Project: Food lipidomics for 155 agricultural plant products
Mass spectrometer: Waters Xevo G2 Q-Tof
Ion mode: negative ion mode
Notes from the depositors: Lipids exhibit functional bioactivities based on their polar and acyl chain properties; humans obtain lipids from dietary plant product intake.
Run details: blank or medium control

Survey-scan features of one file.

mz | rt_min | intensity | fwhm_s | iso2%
176.844 | 2.61 | 1.1e3 | 20 | -
109.041 | 2.62 | 7.0e2 | 2 | -
106.039 | 2.64 | 4.1e2 | 1 | -
109.038 | 2.67 | 5.9e2 | 2 | -
180.840 | 2.67 | 8.7e2 | 4 | -
197.807 | 2.69 | 5.9e2 | 1 | -
178.842 | 2.70 | 1.3e3 | 11 | -
162.839 | 2.72 | 7.6e2 | 8 | -
109.040 | 2.72 | 8.6e2 | 4 | -
695.463 | 2.72 | 4.4e2 | 3 | -
219.847 | 2.72 | 4.4e2 | 3 | -
180.923 | 2.73 | 6.7e2 | 1 | -
671.457 | 2.74 | 5.3e2 | 2 | -
465.303 | 2.76 | 1.1e3 | 3 | -
141.868 | 2.77 | 4.9e2 | 2 | -
187.861 | 2.79 | 6.0e2 | 2 | -
180.840 | 2.80 | 4.8e2 | 3 | -
189.859 | 2.82 | 5.1e2 | 1 | -
693.447 | 2.83 | 4.2e2 | 2 | -
180.839 | 2.84 | 9.2e2 | 8 | -
187.862 | 2.86 | 6.2e2 | 6 | -
141.863 | 2.86 | 4.7e2 | 1 | -
197.806 | 2.87 | 6.0e2 | 1 | -
180.917 | 2.88 | 4.1e2 | 1 | -
164.835 | 2.93 | 4.3e2 | 2 | -
162.840 | 2.94 | 6.3e2 | 2 | -
176.845 | 2.95 | 1.2e3 | 3 | -
162.837 | 2.95 | 4.3e2 | 2 | -
160.843 | 2.96 | 8.2e2 | 2 | -
176.840 | 2.96 | 7.4e2 | 2 | -
187.861 | 2.97 | 7.1e2 | 3 | -
219.844 | 2.99 | 4.7e2 | 5 | -
695.474 | 2.99 | 4.1e2 | 2 | -
160.842 | 3.00 | 5.3e2 | 2 | -
320.718 | 3.00 | 4.4e2 | 1 | -
141.866 | 3.01 | 4.5e2 | 6 | -
109.038 | 3.01 | 5.0e2 | 1 | -
160.844 | 3.03 | 5.4e2 | 6 | -
162.840 | 3.04 | 4.8e2 | 3 | -
187.861 | 3.06 | 7.4e2 | 4 | -
189.857 | 3.06 | 4.6e2 | 4 | -
176.843 | 3.09 | 1.0e3 | 13 | -
671.465 | 3.09 | 4.4e2 | 3 | -
671.459 | 3.11 | 4.9e2 | 5 | -
141.868 | 3.14 | 4.9e2 | 2 | -
219.847 | 3.14 | 4.3e2 | 2 | -
195.812 | 3.16 | 6.2e2 | 4 | -
187.862 | 3.17 | 5.8e2 | 5 | -
178.838 | 3.18 | 1.3e3 | 2 | -
162.842 | 3.18 | 5.3e2 | 4 | -
143.862 | 3.20 | 7.3e2 | 2 | -
671.467 | 3.21 | 5.2e2 | 5 | -
197.810 | 3.21 | 5.9e2 | 2 | -
219.846 | 3.22 | 4.1e2 | 3 | -
695.453 | 3.23 | 5.9e2 | 2 | -
195.810 | 3.24 | 5.2e2 | 2 | -
160.843 | 3.25 | 7.2e2 | 15 | -
221.845 | 3.25 | 6.2e2 | 2 | -
109.041 | 3.25 | 5.7e2 | 2 | -
695.464 | 3.28 | 4.7e2 | 2 | -
180.841 | 3.29 | 6.8e2 | 6 | -
219.843 | 3.29 | 4.3e2 | 4 | -
176.840 | 3.30 | 7.9e2 | 2 | -
221.839 | 3.30 | 5.3e2 | 2 | -
160.841 | 3.30 | 5.5e2 | 3 | -
257.817 | 3.31 | 4.1e2 | 3 | -
695.456 | 3.31 | 4.8e2 | 3 | -
141.867 | 3.31 | 4.7e2 | 2 | -
187.861 | 3.33 | 7.3e2 | 1 | -
162.839 | 3.34 | 7.1e2 | 7 | -
187.861 | 3.36 | 4.9e2 | 10 | -
109.042 | 3.37 | 5.0e2 | 6 | -
195.809 | 3.43 | 6.6e2 | 5 | -
199.806 | 3.43 | 4.2e2 | 2 | -
671.468 | 3.45 | 4.8e2 | 5 | -
197.809 | 3.47 | 7.9e2 | 9 | -
109.041 | 3.47 | 5.6e2 | 8 | -
160.840 | 3.47 | 5.6e2 | 4 | -
180.840 | 3.48 | 9.9e2 | 6 | -
197.807 | 3.50 | 5.7e2 | 3 | -
221.841 | 3.50 | 6.0e2 | 3 | -
162.837 | 3.51 | 5.4e2 | 2 | -
219.845 | 3.52 | 8.8e2 | 8 | -
671.460 | 3.52 | 4.8e2 | 7 | 23
195.813 | 3.52 | 5.3e2 | 3 | -
671.470 | 3.53 | 6.2e2 | 2 | -
695.465 | 3.56 | 4.8e2 | 5 | -
693.444 | 3.56 | 4.1e2 | 2 | -
199.806 | 3.57 | 5.8e2 | 2 | -
180.843 | 3.59 | 5.0e2 | 3 | -
320.720 | 3.61 | 6.2e2 | 2 | -
160.843 | 3.62 | 1.1e3 | 1 | -
197.810 | 3.64 | 5.3e2 | 1 | -
195.814 | 3.64 | 4.8e2 | 3 | -
162.841 | 3.64 | 5.9e2 | 1 | -
671.463 | 3.64 | 5.2e2 | 5 | -
176.843 | 3.67 | 1.0e3 | 11 | -
109.038 | 3.67 | 6.7e2 | 3 | -
695.468 | 3.70 | 6.0e2 | 5 | -
195.810 | 3.70 | 6.0e2 | 7 | -
162.838 | 3.70 | 4.6e2 | 5 | -
669.452 | 3.71 | 4.6e2 | 2 | -
187.864 | 3.71 | 4.2e2 | 4 | -
219.847 | 3.74 | 9.5e2 | 1 | -
160.844 | 3.75 | 4.8e2 | 2 | -
672.472 | 3.75 | 4.3e2 | 3 | -
195.811 | 3.76 | 5.0e2 | 5 | -
671.465 | 3.77 | 4.9e2 | 2 | -
695.462 | 3.77 | 4.9e2 | 2 | -
820.522 | 3.77 | 5.5e2 | 1 | -
162.840 | 3.79 | 5.0e2 | 2 | -
176.843 | 3.80 | 1.2e3 | 21 | -
195.808 | 3.81 | 5.8e2 | 4 | -
197.807 | 3.84 | 7.3e2 | 21 | -
221.840 | 3.85 | 4.2e2 | 2 | -
671.458 | 3.85 | 6.1e2 | 4 | -
178.842 | 3.86 | 1.8e3 | 42 | -
693.452 | 3.88 | 4.6e2 | 6 | -
176.841 | 3.90 | 1.1e3 | 4 | -
187.860 | 3.90 | 7.7e2 | 1 | -
160.842 | 3.90 | 5.4e2 | 8 | -
199.801 | 3.90 | 4.7e2 | 3 | -
219.846 | 3.91 | 5.1e2 | 4 | -
162.837 | 3.92 | 6.6e2 | 1 | -
109.041 | 3.92 | 6.6e2 | 6 | -
195.815 | 3.93 | 4.4e2 | 2 | -
221.840 | 3.93 | 4.6e2 | 5 | -
199.804 | 3.96 | 5.5e2 | 1 | -
695.462 | 3.96 | 4.6e2 | 3 | -
221.845 | 3.97 | 5.2e2 | 2 | -
195.810 | 3.97 | 8.3e2 | 4 | -
219.847 | 4.01 | 4.5e2 | 3 | -
671.462 | 4.01 | 6.7e2 | 7 | -
160.845 | 4.02 | 4.2e2 | 2 | -
221.841 | 4.02 | 5.0e2 | 3 | -
695.455 | 4.03 | 4.5e2 | 1 | -
162.839 | 4.06 | 5.4e2 | 8 | -
187.857 | 4.08 | 4.7e2 | 4 | -
697.483 | 4.09 | 6.3e2 | 1 | -
197.809 | 4.09 | 5.6e2 | 3 | -
671.469 | 4.10 | 5.4e2 | 2 | -
695.476 | 4.10 | 4.0e2 | 2 | -
693.448 | 4.12 | 4.6e2 | 4 | -
669.443 | 4.12 | 4.3e2 | 2 | -
320.714 | 4.13 | 5.9e2 | 2 | -
219.846 | 4.14 | 6.4e2 | 3 | -
671.460 | 4.15 | 5.0e2 | 2 | -
162.837 | 4.16 | 4.1e2 | 2 | -
695.466 | 4.16 | 4.6e2 | 2 | -
109.041 | 4.21 | 5.8e2 | 7 | -
176.843 | 4.22 | 1.3e3 | 8 | -
180.843 | 4.22 | 7.2e2 | 2 | -
219.846 | 4.22 | 6.8e2 | 4 | -
695.461 | 4.23 | 5.4e2 | 7 | -
672.450 | 4.24 | 7.1e2 | 2 | -
671.461 | 4.24 | 7.3e2 | 3 | -
199.811 | 4.27 | 9.1e2 | 1 | -
142.885 | 4.27 | 4.6e2 | 2 | -
160.841 | 4.28 | 5.5e2 | 2 | -
693.445 | 4.31 | 5.4e2 | 1 | -
197.808 | 4.31 | 7.2e2 | 5 | -
162.840 | 4.31 | 4.8e2 | 2 | -
695.471 | 4.32 | 7.2e2 | 3 | -
671.467 | 4.32 | 5.2e2 | 1 | -
195.812 | 4.33 | 8.4e2 | 6 | -
180.840 | 4.33 | 7.8e2 | 4 | -
671.458 | 4.36 | 8.1e2 | 3 | -
671.471 | 4.37 | 6.9e2 | 3 | -
322.717 | 4.37 | 4.5e2 | 4 | -
221.842 | 4.38 | 6.7e2 | 6 | -
695.465 | 4.39 | 5.0e2 | 1 | -
180.840 | 4.39 | 9.2e2 | 5 | -
197.807 | 4.41 | 7.3e2 | 8 | -
669.454 | 4.46 | 4.1e2 | 4 | -
180.844 | 4.48 | 6.6e2 | 1 | -
195.809 | 4.48 | 4.5e2 | 3 | -
219.845 | 4.49 | 6.7e2 | 2 | -
197.810 | 4.49 | 6.8e2 | 6 | -
673.484 | 4.49 | 4.2e2 | 2 | -
695.457 | 4.50 | 5.8e2 | 2 | -
221.841 | 4.50 | 4.4e2 | 4 | -
180.840 | 4.50 | 8.4e2 | 5 | -
221.844 | 4.54 | 4.5e2 | 2 | -
322.709 | 4.56 | 4.2e2 | 2 | -
195.812 | 4.56 | 5.5e2 | 8 | -
160.840 | 4.56 | 4.3e2 | 5 | -
695.467 | 4.58 | 7.2e2 | 2 | -
671.465 | 4.60 | 7.2e2 | 16 | -
199.804 | 4.61 | 4.8e2 | 2 | -
221.841 | 4.63 | 4.5e2 | 5 | -
693.451 | 4.63 | 4.5e2 | 3 | -
695.464 | 4.66 | 5.2e2 | 4 | -
199.803 | 4.66 | 4.4e2 | 2 | -
195.809 | 4.67 | 6.0e2 | 4 | -
581.525 | 4.67 | 2.5e3 | 3 | 17
598.516 | 4.68 | 1.2e3 | 5 | -
573.492 | 4.68 | 5.2e2 | 2 | -
571.493 | 4.68 | 1.1e3 | 4 | -
180.840 | 4.68 | 7.6e2 | 8 | -
160.841 | 4.68 | 6.5e2 | 1 | -
574.503 | 4.70 | 4.2e2 | 1 | -
109.040 | 4.71 | 8.0e2 | 1 | -
695.455 | 4.71 | 5.0e2 | 4 | -
195.809 | 4.73 | 5.6e2 | 3 | -
176.842 | 4.73 | 1.3e3 | 12 | -
322.715 | 4.73 | 4.2e2 | 2 | -
695.464 | 4.75 | 5.9e2 | 6 | -
219.844 | 4.77 | 6.5e2 | 8 | -
176.843 | 4.78 | 1.3e3 | 10 | -
178.842 | 4.82 | 1.8e3 | 22 | -
199.803 | 4.85 | 4.1e2 | 1 | -
180.838 | 4.87 | 7.9e2 | 7 | -
109.039 | 4.89 | 8.9e2 | 3 | -
695.468 | 4.89 | 6.8e2 | 4 | -
195.811 | 4.89 | 6.3e2 | 7 | -
199.803 | 4.90 | 4.5e2 | 6 | -
695.455 | 4.92 | 5.9e2 | 5 | -
216.911 | 4.92 | 5.0e2 | 2 | -
221.843 | 4.92 | 4.9e2 | 5 | -
669.445 | 4.92 | 6.9e2 | 2 | -
693.448 | 4.95 | 4.1e2 | 6 | -
671.463 | 4.97 | 6.8e2 | 13 | -
195.811 | 4.97 | 4.8e2 | 1 | -
219.845 | 4.98 | 6.0e2 | 3 | -
221.842 | 4.98 | 4.9e2 | 3 | -
255.822 | 4.99 | 4.9e2 | 3 | -
669.452 | 5.00 | 5.6e2 | 3 | -
180.840 | 5.00 | 7.1e2 | 6 | -
178.841 | 5.01 | 1.7e3 | 14 | -
199.805 | 5.01 | 5.1e2 | 2 | -
695.463 | 5.03 | 5.6e2 | 2 | -
195.812 | 5.03 | 5.4e2 | 3 | -
219.844 | 5.04 | 5.9e2 | 2 | -
109.040 | 5.06 | 6.5e2 | 4 | -
221.840 | 5.06 | 4.9e2 | 3 | -
197.804 | 5.09 | 7.6e2 | 3 | -
669.450 | 5.09 | 5.7e2 | 2 | -
160.843 | 5.09 | 5.5e2 | 1 | -
695.467 | 5.10 | 5.5e2 | 3 | -
696.473 | 5.11 | 4.3e2 | 2 | -
148.047 | 5.13 | 4.4e2 | 2 | -
627.547 | 5.13 | 7.3e2 | 1 | -
609.557 | 5.14 | 2.2e3 | 3 | -
599.525 | 5.15 | 9.7e2 | 4 | -
601.530 | 5.15 | 4.4e2 | 4 | -
626.546 | 5.15 | 1.3e3 | 3 | -
669.456 | 5.16 | 4.6e2 | 3 | -
195.809 | 5.16 | 9.4e2 | 2 | -
197.808 | 5.17 | 9.3e2 | 12 | -
695.466 | 5.17 | 6.1e2 | 3 | -
109.040 | 5.17 | 6.3e2 | 1 | -
180.839 | 5.18 | 8.0e2 | 2 | -
320.718 | 5.18 | 4.9e2 | 3 | -
109.036 | 5.19 | 7.0e2 | 1 | -
144.881 | 5.19 | 4.5e2 | 3 | -
106.041 | 5.21 | 6.8e2 | 2 | -
109.042 | 5.22 | 5.3e2 | 3 | -
180.840 | 5.23 | 6.7e2 | 4 | -
695.466 | 5.24 | 6.6e2 | 5 | -
109.038 | 5.25 | 5.2e2 | 3 | -
255.821 | 5.26 | 4.5e2 | 4 | -
180.838 | 5.27 | 7.4e2 | 2 | -
320.717 | 5.28 | 4.8e2 | 4 | -
693.451 | 5.29 | 4.3e2 | 5 | -
199.805 | 5.29 | 4.2e2 | 6 | -
109.040 | 5.30 | 6.8e2 | 3 | -
144.880 | 5.31 | 7.3e2 | 1 | -
219.846 | 5.31 | 6.2e2 | 2 | -
671.467 | 5.34 | 7.2e2 | 2 | -
144.884 | 5.34 | 4.4e2 | 1 | -
197.808 | 5.35 | 7.0e2 | 3 | -
178.842 | 5.35 | 1.8e3 | 16 | -
180.840 | 5.36 | 9.4e2 | 20 | -
672.469 | 5.36 | 4.2e2 | 4 | -
671.468 | 5.37 | 6.5e2 | 3 | -
221.839 | 5.39 | 5.2e2 | 2 | -
695.462 | 5.40 | 6.3e2 | 7 | -
671.459 | 5.41 | 6.3e2 | 2 | -
216.910 | 5.48 | 4.0e2 | 2 | -
671.465 | 5.49 | 7.7e2 | 6 | -
219.844 | 5.49 | 5.8e2 | 5 | -
221.843 | 5.50 | 6.0e2 | 3 | -
322.715 | 5.53 | 4.2e2 | 2 | -
197.810 | 5.54 | 8.5e2 | 2 | -
109.042 | 5.55 | 9.0e2 | 1 | -
199.806 | 5.55 | 5.0e2 | 3 | -
671.453 | 5.56 | 8.2e2 | 2 | -
221.846 | 5.58 | 5.7e2 | 3 | -
669.449 | 5.58 | 4.6e2 | 3 | -
180.838 | 5.59 | 1.0e3 | 4 | -
197.808 | 5.59 | 7.5e2 | 10 | -
320.718 | 5.60 | 4.8e2 | 2 | -
219.844 | 5.61 | 5.3e2 | 2 | -
637.586 | 5.62 | 7.4e2 | 3 | -
627.556 | 5.62 | 4.1e2 | 1 | -
219.849 | 5.62 | 4.8e2 | 1 | -
671.467 | 5.63 | 6.7e2 | 7 | -
195.812 | 5.63 | 5.7e2 | 4 | -
109.039 | 5.65 | 6.0e2 | 4 | -
221.840 | 5.67 | 5.5e2 | 2 | -
695.465 | 5.67 | 5.3e2 | 7 | -
693.450 | 5.68 | 4.6e2 | 6 | -
669.461 | 5.69 | 5.1e2 | 1 | -
199.804 | 5.69 | 4.9e2 | 1 | -
696.466 | 5.69 | 5.0e2 | 2 | -
160.840 | 5.72 | 4.8e2 | 1 | -
195.810 | 5.75 | 5.8e2 | 1 | -
180.839 | 5.76 | 7.0e2 | 2 | -
672.471 | 5.77 | 5.4e2 | 2 | -
255.828 | 5.77 | 4.3e2 | 3 | -
322.713 | 5.77 | 4.2e2 | 2 | -
696.475 | 5.78 | 5.2e2 | 2 | -
695.457 | 5.78 | 5.0e2 | 8 | -
195.811 | 5.78 | 4.7e2 | 3 | -
219.849 | 5.79 | 6.7e2 | 2 | -
221.847 | 5.79 | 4.7e2 | 2 | -
671.464 | 5.79 | 6.4e2 | 7 | -
199.806 | 5.83 | 6.4e2 | 4 | -
255.823 | 5.86 | 4.2e2 | 4 | -
197.809 | 5.87 | 6.9e2 | 8 | -
219.844 | 5.88 | 7.9e2 | 8 | -
221.842 | 5.90 | 4.4e2 | 1 | -
671.465 | 5.91 | 8.0e2 | 8 | -
695.466 | 5.91 | 7.2e2 | 2 | -
320.716 | 5.92 | 4.1e2 | 2 | -
693.447 | 5.92 | 4.2e2 | 3 | -
178.842 | 5.98 | 1.8e3 | 35 | -
197.809 | 5.98 | 6.5e2 | 8 | -
322.711 | 5.98 | 4.3e2 | 1 | -
671.471 | 5.98 | 4.9e2 | 2 | -
221.846 | 5.99 | 6.0e2 | 2 | -
219.848 | 5.99 | 6.5e2 | 4 | -
109.040 | 6.00 | 7.4e2 | 6 | -
693.448 | 6.01 | 4.2e2 | 6 | -
671.462 | 6.02 | 7.8e2 | 2 | -
197.807 | 6.02 | 5.1e2 | 2 | -
180.840 | 6.04 | 1.2e3 | 21 | -
320.718 | 6.07 | 4.7e2 | 2 | -
195.812 | 6.07 | 8.2e2 | 4 | -
197.805 | 6.07 | 6.0e2 | 2 | -
320.715 | 6.10 | 5.0e2 | 2 | -
672.468 | 6.13 | 4.4e2 | 2 | -
671.458 | 6.15 | 4.9e2 | 1 | -
695.468 | 6.16 | 4.6e2 | 5 | -
109.040 | 6.16 | 9.9e2 | 1 | -
197.807 | 6.17 | 6.6e2 | 2 | -
219.846 | 6.17 | 5.2e2 | 2 | -
671.465 | 6.20 | 6.0e2 | 3 | -
693.451 | 6.22 | 4.2e2 | 3 | -
695.458 | 6.22 | 4.5e2 | 3 | -
671.461 | 6.26 | 7.0e2 | 7 | -
669.446 | 6.26 | 5.4e2 | 9 | -
219.844 | 6.27 | 5.4e2 | 6 | -
197.808 | 6.27 | 6.0e2 | 11 | -
695.464 | 6.30 | 6.5e2 | 7 | -
221.843 | 6.30 | 4.3e2 | 6 | -
693.454 | 6.36 | 5.7e2 | 1 | -
195.813 | 6.39 | 6.0e2 | 2 | -
180.839 | 6.40 | 8.2e2 | 8 | -
221.843 | 6.40 | 5.7e2 | 3 | -
671.471 | 6.40 | 5.4e2 | 3 | -
197.811 | 6.43 | 5.2e2 | 1 | -
219.845 | 6.43 | 4.2e2 | 1 | -
219.847 | 6.45 | 4.6e2 | 2 | -
178.842 | 6.46 | 1.8e3 | 35 | -
695.469 | 6.46 | 5.7e2 | 5 | -
162.839 | 6.48 | 4.4e2 | 1 | -
669.443 | 6.49 | 4.2e2 | 5 | -
695.468 | 6.52 | 6.1e2 | 5 | -
671.463 | 6.52 | 8.6e2 | 6 | -
197.807 | 6.55 | 6.9e2 | 7 | -
693.446 | 6.55 | 5.2e2 | 4 | -
669.446 | 6.55 | 4.5e2 | 2 | -
695.460 | 6.60 | 5.9e2 | 2 | -
669.453 | 6.62 | 4.2e2 | 2 | -
671.463 | 6.62 | 7.8e2 | 5 | -
219.845 | 6.65 | 6.9e2 | 1 | -
195.813 | 6.67 | 4.4e2 | 6 | -
109.041 | 6.69 | 9.7e2 | 3 | -
197.807 | 6.69 | 7.4e2 | 6 | -
672.461 | 6.69 | 5.5e2 | 3 | -
219.843 | 6.72 | 5.0e2 | 3 | -
322.718 | 6.74 | 4.3e2 | 4 | -
671.467 | 6.75 | 7.6e2 | 3 | -
671.461 | 6.80 | 7.2e2 | 3 | -
195.811 | 6.81 | 4.3e2 | 10 | -
180.839 | 6.81 | 8.2e2 | 8 | -
695.466 | 6.83 | 6.6e2 | 1 | -
144.876 | 6.84 | 4.5e2 | 2 | -
180.843 | 6.86 | 7.4e2 | 6 | -
197.808 | 6.86 | 5.3e2 | 3 | -
219.847 | 6.86 | 4.3e2 | 5 | -
695.461 | 6.89 | 5.7e2 | 2 | -
693.446 | 6.94 | 5.3e2 | 2 | -
671.466 | 6.96 | 8.0e2 | 10 | -
695.464 | 6.96 | 5.8e2 | 2 | -
195.813 | 6.96 | 4.4e2 | 6 | -
669.446 | 7.01 | 5.0e2 | 4 | -
178.842 | 7.02 | 2.1e3 | 53 | -
195.807 | 7.05 | 7.4e2 | 1 | -
